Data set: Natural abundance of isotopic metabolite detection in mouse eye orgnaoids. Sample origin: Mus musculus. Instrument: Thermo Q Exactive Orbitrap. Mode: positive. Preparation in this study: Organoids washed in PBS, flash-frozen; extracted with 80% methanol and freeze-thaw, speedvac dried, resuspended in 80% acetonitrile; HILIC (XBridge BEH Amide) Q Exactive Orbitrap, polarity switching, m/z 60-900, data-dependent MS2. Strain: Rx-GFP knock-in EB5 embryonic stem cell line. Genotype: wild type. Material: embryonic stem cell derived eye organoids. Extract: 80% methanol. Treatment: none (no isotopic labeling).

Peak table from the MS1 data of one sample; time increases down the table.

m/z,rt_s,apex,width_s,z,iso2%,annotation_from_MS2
123.040,126,8.7e5,5,-,-,
77.070,133,8.1e6,54,-,-,
123.055,133,5.7e6,7,-,-,
83.060,134,1.6e7,8,1,-,
146.165,139,3.4e6,31,-,-,spermidine; C7H19N3 [M+H]+
174.131,139,2.5e6,94,-,-,
83.060,141,1.4e7,19,-,-,
114.066,141,9.9e6,90,1,-,C4H8N3O+
86.096,141,1.6e6,97,-,-,C5H12N+
146.081,143,1.4e6,100,-,-,C6H12NO3+
165.051,145,1.6e7,24,1,14,
203.223,145,2.7e6,32,-,-,
181.028,145,1.8e6,36,-,-,
206.077,148,2.7e6,36,1,12,
90.091,150,2.5e6,9,-,-,
72.081,150,9.5e5,95,-,-,
132.102,151,1.1e7,46,-,-,C6H14NO2+
118.086,151,4.8e6,95,-,-,
90.055,151,3.0e6,90,-,-,
83.060,153,1.1e7,7,-,-,
492.323,161,9.3e6,10,1,5,
475.296,161,1.5e6,10,1,5,
654.330,175,6.0e7,10,1,8,
637.302,175,4.3e6,10,1,7,
72.702,175,2.4e6,10,-,-,
72.701,175,1.3e6,10,-,-,
628.193,177,3.2e6,10,1,38,
578.408,177,2.1e6,13,1,-,
554.175,177,1.6e6,10,1,32,
545.387,178,8.0e6,10,1,-,C30H57O6S+
547.403,178,5.8e6,10,1,4,
580.424,178,2.8e6,10,1,5,
567.368,178,1.2e6,10,1,-,
420.332,178,1.1e6,8,1,-,
583.342,178,1.0e6,10,1,-,
348.253,178,9.7e5,10,-,-,
474.312,178,8.6e5,10,1,-,
491.339,178,8.3e5,10,1,-,
563.396,178,7.8e5,15,1,-,
132.102,180,1.0e7,17,-,-,C6H14NO2+
